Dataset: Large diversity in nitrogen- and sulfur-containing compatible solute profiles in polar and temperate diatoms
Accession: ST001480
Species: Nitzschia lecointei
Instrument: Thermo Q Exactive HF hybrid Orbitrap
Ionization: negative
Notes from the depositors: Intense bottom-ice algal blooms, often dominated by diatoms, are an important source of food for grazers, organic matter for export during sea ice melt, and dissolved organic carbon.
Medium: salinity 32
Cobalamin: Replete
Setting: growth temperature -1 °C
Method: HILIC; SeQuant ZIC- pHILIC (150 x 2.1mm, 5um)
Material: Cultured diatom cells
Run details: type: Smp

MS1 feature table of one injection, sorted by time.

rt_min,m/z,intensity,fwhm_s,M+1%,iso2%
4.23,61.010,1.6e5,7,-,-
4.26,130.040,7.2e5,5,-,-
4.26,109.040,6.9e5,5,-,-
4.26,114.935,6.0e5,16,-,-
4.26,145.051,5.8e5,3,-,-
4.26,117.018,1.1e5,21,-,-
4.28,111.019,1.6e5,21,-,-
4.28,111.055,1.4e5,7,-,-
4.29,101.023,1.0e5,10,-,-
4.31,171.102,1.2e5,6,-,-
4.37,95.983,1.2e5,8,-,-
4.37,235.954,1.2e5,16,-,-
4.37,239.140,1.1e5,20,-,-
4.37,110.035,8.6e4,6,-,-
4.40,61.002,5.7e5,9,-,-
4.42,171.067,1.7e5,7,-,-
4.43,114.935,6.6e5,4,-,-
4.43,61.016,4.7e5,12,-,-
4.43,227.441,2.0e5,47,-,-
4.43,61.998,1.7e5,12,-,-
4.45,61.010,1.8e5,6,-,-
4.45,129.055,7.3e4,7,-,-
4.48,111.019,7.7e4,7,-,-
4.49,213.074,2.1e5,7,-,-
4.53,61.115,4.4e5,17,-,-
4.53,206.163,1.5e5,8,-,-
4.56,60.973,1.6e5,17,-,-
4.59,114.935,5.2e5,14,-,-
4.62,132.056,7.3e5,5,-,-
4.62,91.029,7.2e5,4,-,-
4.62,82.040,6.9e5,4,-,-
4.62,61.017,5.7e5,16,-,-
4.62,145.051,5.5e5,4,-,-
4.62,105.045,5.0e5,6,-,-
4.62,120.056,4.5e5,5,-,-
4.62,121.051,3.5e5,5,-,-
4.62,61.027,2.7e5,24,-,-
4.62,150.066,2.6e5,16,-,-
4.62,131.035,2.3e5,8,-,-
4.62,81.045,2.2e5,18,-,-
4.62,171.067,1.9e5,5,-,-
4.62,61.009,1.6e5,39,-,-
4.68,84.008,1.8e5,45,-,-
4.68,154.086,1.8e5,35,-,-
4.68,61.011,1.6e5,7,-,-
4.68,213.087,9.9e4,7,-,-
4.70,171.011,4.0e5,238,-,-
4.70,114.055,9.6e4,7,-,-
4.71,61.115,4.6e5,8,-,-
4.71,60.869,4.3e5,34,-,-
4.71,194.905,2.2e5,74,-,-
4.73,102.055,2.3e5,7,-,-
4.74,118.040,2.8e5,5,-,-
4.76,107.035,7.5e5,4,-,-
4.76,92.024,7.2e5,7,-,-
4.76,68.013,3.9e5,11,-,-
4.76,136.051,3.7e5,4,-,-
4.76,81.045,3.1e5,22,-,-
4.76,124.050,1.4e5,6,-,-
4.79,61.017,4.8e5,14,-,-
4.79,100.984,1.9e5,34,-,-
4.79,154.946,1.2e5,8,-,-
4.79,88.039,1.1e5,7,-,-
4.79,293.176,1.0e5,7,-,-
4.81,60.974,1.5e5,8,-,-
4.81,137.940,1.5e5,38,-,-
4.85,91.021,1.2e5,45,-,-
4.87,61.017,5.5e5,9,-,-
4.87,165.019,1.5e5,75,-,-
4.87,171.102,1.2e5,6,-,-
4.88,61.115,5.3e5,10,-,-
4.88,114.019,1.7e5,8,-,-
4.90,114.935,5.5e5,6,-,-
4.90,172.957,2.4e5,36,-,-
4.90,169.097,1.1e5,12,-,-
4.91,61.027,2.7e5,10,-,-
4.91,88.003,1.4e5,12,-,-
4.91,87.008,1.2e5,15,-,-
4.93,72.992,1.4e5,5,-,-
4.93,283.637,1.0e5,11,-,-
4.95,93.000,4.1e5,20,-,-
4.95,96.008,1.1e5,18,-,-
4.96,61.002,6.9e5,5,-,-
4.96,235.121,1.2e5,11,-,-
4.98,68.013,2.1e5,7,-,-
4.99,121.028,1.7e5,160,-,-
5.01,112.998,1.4e5,21,-,-
5.01,114.055,9.3e4,9,-,-
5.04,61.115,4.4e5,7,-,-
5.05,114.935,5.5e5,13,-,-
5.05,114.019,1.4e5,26,-,-
5.05,95.024,1.3e5,7,-,-
5.10,88.003,9.8e4,6,-,-
5.12,150.699,9.1e4,8,-,-
5.13,61.115,4.8e5,17,-,-
5.15,118.040,2.3e5,15,-,-
5.16,120.056,6.7e5,5,-,-
5.16,145.051,6.7e5,5,-,-
5.16,163.062,5.7e5,4,-,-
5.16,121.051,4.6e5,9,-,-
